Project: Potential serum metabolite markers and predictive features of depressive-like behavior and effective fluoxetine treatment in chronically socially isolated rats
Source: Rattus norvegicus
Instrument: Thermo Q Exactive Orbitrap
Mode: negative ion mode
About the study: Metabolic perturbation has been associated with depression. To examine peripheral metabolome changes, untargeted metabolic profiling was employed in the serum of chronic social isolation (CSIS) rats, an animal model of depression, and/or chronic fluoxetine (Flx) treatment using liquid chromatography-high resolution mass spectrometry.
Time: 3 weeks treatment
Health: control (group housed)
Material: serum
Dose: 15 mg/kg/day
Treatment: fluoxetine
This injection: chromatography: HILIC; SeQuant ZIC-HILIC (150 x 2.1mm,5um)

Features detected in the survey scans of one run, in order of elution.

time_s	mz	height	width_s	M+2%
478	506.3253	1.3e5	20	-
478	504.3095	1.2e5	13	-
478	526.2936	1.2e5	10	-
478	528.3095	1.1e5	10	-
478	494.3250	9.9e4	13	-
478	255.0802	6.5e4	13	-
478	187.9425	5.7e4	24	-
478	508.3406	5.6e4	20	-
478	138.0319	4.6e4	23	-
478	204.1245	4.2e4	17	-
478	89.0346	3.9e4	33	-
478	89.0162	3.8e4	63	-
478	189.9323	2.7e4	73	-
478	121.0056	1.7e4	80	-
478	118.0173	1.6e4	211	-
478	180.9005	1.2e4	30	-
478	149.0254	1.1e4	40	-
478	109.0420	1.0e4	20	-
478	165.9068	9.1e3	20	-
482	266.0880	4.5e5	10	-
482	153.0316	4.5e5	10	-
482	466.2938	3.8e5	13	-
482	231.9318	2.9e5	24	-
482	597.3045	2.5e5	13	-
482	135.0311	2.4e5	13	-
482	595.2887	1.3e5	13	-
482	310.1142	1.1e5	17	-
482	239.0775	1.1e5	13	-
482	585.3042	1.0e5	10	-
482	308.0774	6.2e4	13	-
482	162.8950	4.1e4	24	-
482	146.0469	3.4e4	10	-
482	110.0261	2.9e4	13	-
482	211.0366	1.3e4	27	-
482	137.9878	1.3e4	17	-
482	186.9347	1.3e4	17	-
482	151.0158	8.0e3	20	-
485	132.8690	4.6e5	20	-
485	86.0001	2.8e5	20	-
485	134.8661	2.7e5	20	-
485	258.0565	2.6e5	10	-
485	220.0829	1.6e5	14	-
485	450.2625	1.4e5	14	-
485	136.8643	1.2e5	20	-
485	161.0101	4.8e4	53	-
485	160.8978	4.6e4	33	-
485	138.8613	2.9e4	17	-
485	285.0824	2.7e4	20	-
485	232.9318	2.6e4	24	-
485	163.9092	2.4e4	17	-
485	142.0519	2.2e4	24	-
485	115.0220	2.1e4	24	-
485	117.9300	2.0e4	17	-
485	159.8703	2.0e4	20	-
485	82.0302	1.8e4	30	-
485	139.0160	1.2e4	40	-
485	132.0313	1.1e4	30	-
485	124.0415	9.5e3	21	-
488	92.0351	4.8e5	40	-
488	195.8114	4.3e5	10	-
488	215.0333	4.1e5	17	-
488	171.1147	3.9e5	10	-
488	75.0089	2.5e5	24	-
488	242.0520	2.1e5	17	-
488	217.0301	1.3e5	17	-
488	215.0679	5.7e4	14	-
488	102.9498	2.8e4	86	-
488	157.0154	1.7e4	31	-
488	277.0734	1.6e4	20	-
492	810.5657	8.0e4	10	-
492	635.2839	3.0e4	14	-
492	324.0724	2.2e4	24	-
492	115.9220	8.9e3	27	-
495	850.5609	4.5e5	20	-
495	195.0515	6.2e4	14	-
499	238.0393	1.9e5	13	-
499	870.5862	1.1e5	10	23
499	812.5807	7.6e4	10	-
499	60.4761	4.7e4	17	-
499	866.5549	4.4e4	17	-
499	868.5699	3.6e4	17	-
499	171.9478	2.1e4	27	-
502	816.5763	1.4e5	20	-
502	800.5453	1.3e5	13	-
502	742.5395	4.9e4	13	-
505	520.2676	4.4e5	13	-
505	313.0564	3.4e5	13	-
505	111.0213	2.5e5	20	-
505	788.5451	2.1e5	13	-
505	244.1091	2.1e5	10	-
505	255.0721	2.0e5	13	-
505	522.2839	1.8e5	17	-
505	310.0018	1.3e5	13	-
505	524.2992	1.2e5	20	-
505	776.5453	1.1e5	10	-
505	293.1505	9.5e4	16	-
505	790.5587	7.6e4	10	-
505	792.5328	7.3e4	13	-
505	193.0359	3.4e4	20	-
509	846.5869	3.2e5	13	-
509	238.1298	2.9e5	13	-
509	184.0752	2.0e5	13	-
509	842.5556	1.9e5	16	-
509	844.5712	1.7e5	13	-
509	790.5973	1.6e5	13	-
509	816.5388	7.3e4	16	-
509	886.5820	5.7e4	13	-
509	186.0723	5.5e4	13	-
509	213.1250	5.4e4	13	-
512	248.1140	1.6e5	13	-
512	764.5821	1.5e5	13	-
512	239.0774	1.5e5	13	-
512	299.0981	1.2e5	13	-
512	858.5509	9.6e4	13	-
512	560.2631	7.8e4	16	-
512	267.0721	6.2e4	20	-
512	329.1086	5.7e4	23	-
515	101.0254	4.1e5	33	-
515	129.0570	3.7e5	53	-
515	285.0826	2.3e5	26	-
515	329.0926	2.1e5	10	-
515	310.1507	1.6e5	20	-
515	157.0991	1.3e5	10	-
515	144.1040	1.3e5	13	-
515	188.0936	1.2e5	13	-
515	217.0621	1.1e5	13	-
515	275.0538	9.4e4	13	-
515	342.9572	8.4e4	36	-
515	144.0466	7.0e4	16	-
515	178.8812	6.0e4	43	-
515	874.5454	4.9e4	16	-
515	137.0351	4.4e4	30	-
515	262.1294	4.3e4	36	-
515	172.0261	4.1e4	26	-
515	103.0047	3.6e4	43	-
515	297.0828	3.0e4	16	-
515	277.0509	2.9e4	16	-
515	232.0465	2.7e4	26	-
515	78.9862	2.4e4	20	-
515	180.9005	2.0e4	20	-
515	308.0041	1.3e4	20	-
519	126.9372	4.4e5	56	-
519	140.0113	3.9e5	10	-
519	75.0089	3.6e5	23	-
519	145.0153	3.4e5	23	-
519	245.0433	3.1e5	13	-
519	117.0207	2.9e5	26	-
519	225.0246	2.6e5	10	-
519	116.9299	1.6e5	20	-
519	117.0571	1.3e5	146	-
519	356.0988	1.1e5	10	-
519	247.0404	8.6e4	13	-
519	223.0399	7.0e4	13	-
519	160.8979	6.1e4	59	-
519	162.8950	4.7e4	50	-
519	278.1067	4.3e4	13	-
519	161.0101	4.0e4	23	-
519	191.0569	2.9e4	39	-
519	160.0447	2.7e4	39	-
519	433.2356	2.7e4	43	-
519	78.9191	2.6e4	33	-
519	164.8918	1.8e4	30	-
519	98.0257	1.7e4	109	-
519	172.0988	1.6e4	37	-
519	362.8751	1.5e4	26	-
519	205.0360	1.4e4	30	-
519	115.0778	1.3e4	26	-
522	774.8409	1.8e5	13	-
522	345.1036	4.2e4	26	-
522	88.0046	2.7e4	26	-
522	113.0006	2.7e4	126	-
522	114.0209	2.2e4	46	-
522	100.9346	2.2e4	20	-
522	82.9464	1.7e4	30	-
522	229.9524	1.5e4	30	-
525	147.0310	2.5e5	26	-
525	315.0932	2.3e5	26	-
525	190.9292	2.2e5	83	-
525	86.0001	2.1e5	33	-
525	306.9992	1.1e5	36	-
525	146.9397	1.0e5	80	-
525	340.9601	8.2e4	23	-
525	133.0518	5.8e4	36	-
525	96.0100	5.5e4	33	-
525	293.0489	5.1e4	36	-
525	135.9721	3.4e4	26	-
525	148.9922	2.3e4	13	-
525	126.0209	2.2e4	50	-
525	173.0463	2.2e4	13	-
525	157.8728	2.2e4	16	-
525	127.0413	2.1e4	39	-
525	171.0671	1.3e4	36	-
525	166.0518	1.1e4	23	-
525	119.0264	1.0e4	47	-
528	855.6605	4.1e5	10	-
528	276.0175	3.6e5	13	-
528	118.9054	2.0e5	40	-
528	136.0344	1.8e5	40	-
528	137.1056	1.6e5	20	-
528	175.0367	1.5e5	13	-
528	132.0314	9.6e4	13	-
528	308.9963	5.7e4	40	-
528	159.0672	4.6e4	53	-
528	138.0319	4.3e4	43	-
528	227.1406	4.2e4	16	-
528	120.0137	3.0e4	43	-
528	135.0367	3.0e4	16	-
528	203.9373	2.5e4	30	-
528	112.0166	2.0e4	30	-
528	146.0186	1.9e4	16	-
528	114.0288	1.9e4	46	-
528	131.0473	1.7e4	57	-
528	145.0881	1.5e4	36	-
532	829.6439	1.8e5	13	-
532	831.6597	1.6e5	17	-
532	293.1758	1.4e5	30	-
532	190.1092	9.9e4	13	-
532	182.9976	8.7e4	20	-
532	843.6606	7.1e4	17	-
532	140.9873	6.1e4	40	-
532	845.6752	5.2e4	20	-
532	171.9478	3.5e4	30	-
535	775.5977	2.7e5	13	-
535	773.5824	1.2e5	13	-
535	761.5819	1.1e5	13	-
535	803.6282	6.2e4	13	-
535	144.9245	2.0e4	23	-
535	115.9220	1.6e4	20	-
538	182.0137	3.3e5	10	-
538	687.5379	2.4e5	13	-
538	733.5504	2.2e5	13	-
538	381.1874	8.3e4	10	-
538	89.0028	7.9e4	56	-
538	130.9311	5.8e4	40	-
538	143.0716	5.8e4	30	-
538	89.0300	5.1e4	37	-
538	89.0430	1.7e4	50	-
538	89.0077	1.4e4	77	-
542	253.1195	3.1e5	10	-
542	652.4563	1.8e5	10	-
542	172.9934	9.9e4	17	-
542	130.0521	3.0e4	96	-
542	146.0469	2.8e4	20	-
542	205.0721	2.3e4	30	-
542	191.0205	2.2e4	30	-
545	596.3938	3.2e5	13	-
545	147.0311	2.6e5	23	-
545	256.0594	2.4e5	17	-
545	650.4412	1.8e5	10	-
545	158.0468	1.6e5	13	-
545	152.9873	1.2e5	23	-
545	114.0574	1.1e5	13	-
545	155.8753	6.7e4	13	-
545	145.0518	6.2e4	96	-
545	163.0621	6.2e4	23	-
545	326.1091	3.2e4	17	-
548	612.3883	3.3e5	13	-
548	266.0880	2.7e5	10	-
548	748.4261	2.7e5	13	-
548	632.3573	2.2e5	13	-
548	610.3726	1.1e5	13	-
548	283.2639	9.5e4	13	-
548	258.0566	8.8e4	20	-
548	62.7043	5.2e4	13	-
548	151.0411	3.8e4	30	-
552	608.3574	2.4e5	13	-
552	552.3313	1.8e5	13	-
552	720.3945	1.7e5	17	-
552	562.3156	1.6e5	13	-
552	494.3259	1.4e5	13	-
552	62.9284	1.2e5	10	-
552	279.2329	8.3e4	13	-
552	121.0308	5.4e4	179	-
552	161.0229	3.4e4	103	-
552	90.0195	3.2e4	63	-
555	584.3571	4.1e5	13	-
555	544.3175	3.6e5	20	-
555	154.0587	3.4e5	13	-
555	255.2330	2.2e5	17	-
555	135.0859	1.5e5	13	-
555	144.0677	4.5e4	86	-
558	231.9319	4.3e5	13	-
558	512.2988	3.4e5	13	-
558	242.0521	2.3e5	33	-
558	529.2893	2.1e5	13	-
558	478.2930	1.4e5	13	-
558	192.0521	1.3e5	17	-
558	313.0563	1.0e5	20	-
558	734.3649	8.9e4	13	-
558	168.9821	6.6e4	20	-
558	144.0313	6.4e4	13	-
558	187.9426	6.3e4	26	-
558	92.0077	5.7e4	27	-
562	544.3355	2.0e5	10	-
562	604.3251	1.8e5	10	-
562	378.2414	1.7e5	49	-
565	285.0613	3.4e5	10	-
565	259.8157	3.1e5	20	-
568	341.8942	4.1e5	16	-
568	125.8743	3.9e5	16	-
568	303.9205	2.9e5	13	-
568	127.8715	2.6e5	20	-
568	214.9523	1.8e5	29	-
568	380.2572	7.7e4	39	-
572	321.0389	4.2e5	16	-
572	339.8977	4.1e5	16	-
572	376.0393	3.9e5	13	-
572	323.0362	3.3e5	20	-
572	217.0159	2.9e5	20	-
572	85.0299	2.6e5	16	-
572	305.9177	2.3e5	10	-
572	205.8403	2.1e5	16	-
572	200.8060	1.6e5	16	-
572	207.8376	1.5e5	23	-
572	125.0256	1.3e5	20	-
572	159.8462	9.6e4	33	-
575	214.9486	4.6e5	16	-
575	289.0691	4.3e5	16	-
575	165.0413	3.2e5	16	-
575	215.0135	2.3e5	13	-
575	136.8928	2.0e5	33	-
575	215.0571	2.0e5	20	-
575	99.0097	1.8e5	16	-
575	215.0722	1.6e5	16	-
575	214.9996	1.5e5	33	-
575	216.9445	1.3e5	20	-
575	482.0455	1.3e5	13	-
575	484.0420	1.2e5	23	-
575	89.0023	1.1e5	23	-
575	483.0432	8.8e4	16	-
575	108.9032	8.5e4	20	-
575	89.0350	3.6e4	23	-
578	146.0835	3.5e5	13	-
578	292.1403	2.8e5	19	-
578	328.1169	1.7e5	19	-
578	74.9403	1.4e5	23	-
578	230.9975	1.4e5	33	-
578	96.9230	1.1e5	19	-
578	144.0677	6.5e4	49	-
578	155.0127	6.4e4	20	-
581	209.0676	3.9e5	13	-
581	130.0885	3.8e5	26	-
581	293.0100	2.3e5	16	-
581	197.0227	1.3e5	23	-
581	295.0070	9.6e4	16	-
581	221.9028	9.0e4	20	-
581	170.8342	7.5e4	33	-
581	172.8314	5.4e4	16	-
584	82.9545	2.8e5	29	-
584	419.5147	1.4e5	16	-
584	168.8371	6.4e4	13	-
588	246.9824	4.3e5	16	-
588	245.1141	4.1e5	16	-
588	194.0773	4.0e5	13	-
588	82.9723	4.0e5	26	-
588	108.9211	3.9e5	13	-
588	409.9859	3.8e5	13	-
588	106.9239	3.3e5	16	-
588	299.9855	3.2e5	16	-
588	331.4799	3.1e5	13	-
588	460.9919	2.9e5	20	-
588	199.9710	2.8e5	16	-
588	327.4855	2.7e5	16	-
588	515.9928	2.7e5	16	90
588	357.9814	2.6e5	16	-
588	489.4904	2.5e5	13	-
588	305.9766	2.4e5	16	-
588	382.4858	2.3e5	13	-
588	407.9891	2.2e5	16	-
588	408.9867	2.1e5	13	-
588	490.4891	2.1e5	10	-
588	461.9909	2.1e5	13	-
588	491.4874	2.1e5	13	-
588	127.9447	1.9e5	16	-
588	358.9798	1.9e5	16	-
588	91.9674	1.8e5	16	-
588	597.4943	1.7e5	13	-
588	411.9831	1.7e5	16	-
588	598.4930	1.7e5	13	-
588	435.4886	1.6e5	13	-
588	466.9828	1.6e5	16	-
588	488.4930	1.5e5	16	-
588	436.4876	1.5e5	13	-
588	252.9736	1.4e5	16	-
588	437.4862	1.4e5	13	-
588	418.5157	1.3e5	16	-
588	110.9182	1.2e5	13	-
588	146.9682	1.1e5	13	-
588	519.9858	1.0e5	29	-
588	465.9838	9.9e4	13	-
588	458.9953	9.8e4	16	-
588	421.5116	9.5e4	13	-
588	352.9892	9.4e4	16	-
588	125.0023	7.9e4	33	-
588	227.1046	7.3e4	13	-
588	176.9533	6.8e4	13	-
588	178.9503	6.0e4	13	-
588	208.9350	5.9e4	13	-
591	353.9872	2.2e5	13	-
591	153.8696	1.9e5	33	-
